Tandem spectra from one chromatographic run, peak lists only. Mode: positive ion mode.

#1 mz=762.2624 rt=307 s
184.0742,33  239.1187,32  241.1345,94  271.1421,37  297.1210,30  299.1393,1000  300.1408,125  301.1504,39  457.1562,51  475.1720,852  476.1739,223  477.1846,43  583.2365,27  760.2883,29

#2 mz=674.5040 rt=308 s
87.0361,197  115.0744,224  118.0975,169  142.9445,191  235.1742,186  259.1348,148  266.9557,153  275.9492,169  312.7460,169  480.2196,169  635.0596,219  640.9935,175  657.4855,350  674.4979,1000

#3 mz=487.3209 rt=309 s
184.0078,61  191.0228,50  229.0505,66  247.9267,57  257.0041,64  285.9269,50  313.2603,79  330.9008,66  403.4836,66  407.0595,75  446.9765,66  447.2844,64  459.9536,77  487.3250,1000

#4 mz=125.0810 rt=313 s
84.9600,1000  102.9709,344

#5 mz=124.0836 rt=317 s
84.0552,30  113.9626,80  124.0863,1000

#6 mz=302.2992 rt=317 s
104.0716,475  113.0517,475  120.0640,627  181.0907,390  202.1331,424  211.0400,407  226.9520,458  228.9900,356  250.0457,458  259.8845,424  284.2992,1000  285.1902,509  293.9605,407  300.2767,441

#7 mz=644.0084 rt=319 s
136.0080,61  165.0565,86  226.9512,76  237.0370,81  242.8497,64  299.0007,71  339.1052,61  371.1353,66  480.9212,64  533.9331,59  599.0284,69  641.0717,64  641.2006,64  644.0084,1000

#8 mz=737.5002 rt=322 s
184.0730,295  211.0455,67  261.1521,82  282.9418,80  381.9900,69  382.0163,86  464.3604,62  644.0024,69  655.6384,64  697.5499,82  713.9773,73  734.5440,100  734.5827,228  737.5010,1000

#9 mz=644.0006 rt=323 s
179.0128,110  194.9860,103  205.0795,90  213.9767,96  261.0993,96  306.9845,110  316.7740,93  326.0844,106  368.7365,100  383.4588,96  453.2460,93  475.9611,96  602.0161,86  644.0076,1000

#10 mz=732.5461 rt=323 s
125.0187,199  131.0691,186  133.9714,186  184.0735,654  244.8195,199  456.2426,154  464.8145,179  482.6665,154  590.5372,167  626.9504,199  679.5748,154  730.1652,186  730.5545,154  732.5418,1000

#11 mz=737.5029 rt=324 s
131.8840,26  173.0939,21  178.0181,21  184.0697,21  190.1207,24  279.2064,19  402.8755,26  596.4908,19  653.7701,21  733.5494,22  734.5305,19  734.5715,51  735.5576,22  737.5014,1000

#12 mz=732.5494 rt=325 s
117.0734,169  117.0926,700  175.1335,169  184.0736,556  228.9363,262  233.1680,244  291.2143,375  292.2274,194  302.9380,231  350.2636,181  433.9325,175  458.7633,175  668.8915,181  732.5469,1000

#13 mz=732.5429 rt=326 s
117.0915,367  184.0735,367  271.7053,223  294.0918,201  303.1373,252  322.1247,216  333.1633,201  349.2627,417  359.1609,338  368.0322,209  521.2142,201  521.4503,223  676.3477,245  732.5349,1000

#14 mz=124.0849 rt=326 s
82.0627,39  102.9671,34  124.0866,1000

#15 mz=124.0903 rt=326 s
82.9285,27  113.0327,38  124.0877,1000

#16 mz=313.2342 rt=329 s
85.0998,79  139.1401,66  141.0260,71  149.0593,536  150.0679,66  202.0252,66  222.9373,60  233.0539,105  239.1247,66  246.9799,68  291.1100,79  293.2041,60  311.1886,79  313.2342,1000

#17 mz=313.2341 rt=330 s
123.0406,80  135.0084,94  149.0573,296  151.0592,73  173.0004,50  200.0837,50  226.1082,62  228.0161,60  238.9185,73  281.0254,55  282.2934,67  297.1332,50  297.2407,67  313.2370,1000

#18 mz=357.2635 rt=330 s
95.0835,92  151.1475,127  209.1648,85  235.1713,79  243.1651,98  255.0260,79  256.9221,92  317.1777,79  323.2440,82  334.9197,108  339.2318,79  349.0099,79  355.2823,117  357.2590,1000

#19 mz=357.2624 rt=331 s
95.0866,54  125.0316,46  162.1316,46  170.9883,64  222.8787,41  231.1534,42  243.0551,68  247.2409,39  250.9361,47  329.0033,54  338.3190,68  339.2266,110  355.2433,49  357.2618,1000

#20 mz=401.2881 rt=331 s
154.9312,97  208.9817,86  209.1150,84  276.2697,149  292.2074,84  323.1256,89  337.1024,138  338.2010,89  348.2708,86  366.2997,214  382.7986,84  384.3053,184  388.2324,97  401.2866,1000

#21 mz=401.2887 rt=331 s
133.9702,79  211.1900,51  288.2671,77  295.9730,54  306.2791,65  367.0016,102  367.2884,54  381.6694,54  382.0116,68  384.3096,85  386.3290,106  399.2029,80  399.3072,186  401.2885,1000

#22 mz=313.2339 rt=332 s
149.0105,87  149.0603,711  150.0605,101  166.0580,67  186.9264,70  200.0542,78  227.0947,64  236.0540,50  237.1373,53  238.0484,62  291.0381,62  297.2914,132  302.1197,53  313.2347,1000

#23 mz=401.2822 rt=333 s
102.0315,92  115.9372,92  262.9124,92  272.9348,84  276.2757,84  348.2944,111  354.2982,106  361.1464,81  366.3083,87  378.0088,81  382.0145,108  384.3124,355  399.3081,247  401.2867,1000

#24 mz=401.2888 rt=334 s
109.0814,83  133.9665,109  154.0884,106  198.0083,109  243.9391,89  268.2268,94  357.9650,89  362.2146,91  378.0003,94  382.0132,91  384.3262,103  399.1725,91  399.3264,177  401.2892,1000

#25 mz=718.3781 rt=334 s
103.0413,107  179.0154,113  207.0362,104  291.8217,92  317.0667,110  327.0457,168  370.0919,121  388.1104,306  445.4215,98  577.5159,176  700.3813,107  701.3318,95  704.3776,95  718.3795,1000

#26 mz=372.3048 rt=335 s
142.0823,559  173.9655,525  268.9418,695  289.8899,508  297.9988,1000  319.7405,525  327.9663,695  328.9648,525  348.0250,763  350.0085,915  355.9537,780  356.4403,627  359.0147,593  372.3030,1000

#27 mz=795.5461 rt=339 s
168.0440,37  226.9925,38  229.1137,33  233.1587,32  443.2863,35  556.5408,33  575.0537,35  627.2501,37  683.8824,47  726.5745,38  792.5827,72  793.5703,47  793.7033,48  795.5431,1000

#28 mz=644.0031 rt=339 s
191.0924,112  286.9288,122  301.1183,109  333.1461,72  342.9965,72  402.8204,89  452.5519,95  477.9984,72  499.2734,72  509.0904,112  602.0199,76  622.0392,72  641.0092,76  644.0094,1000

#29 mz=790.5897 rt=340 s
117.0918,209  168.0425,671  184.0730,260  217.0774,196  371.0137,177  429.2936,190  458.9032,171  477.5225,234  644.0063,335  687.4760,177  688.0538,184  697.1044,184  771.0468,184  790.5869,1000

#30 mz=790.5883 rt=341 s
115.0760,256  117.0900,624  138.0529,218  168.0386,782  220.9326,226  271.1625,286  274.0775,233  477.9999,226  644.0090,308  692.9528,226  693.3141,218  735.7733,233  773.5749,361  790.5974,1000

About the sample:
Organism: Homo sapiens
Instrument: impact
Method: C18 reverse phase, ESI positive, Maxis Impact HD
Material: feces
Time: day 0
Clinical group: healthy
Extract: ethanol-water (9:1)
Study: Malawi Legume Study
Tags: Stool, metabolomics
MassIVE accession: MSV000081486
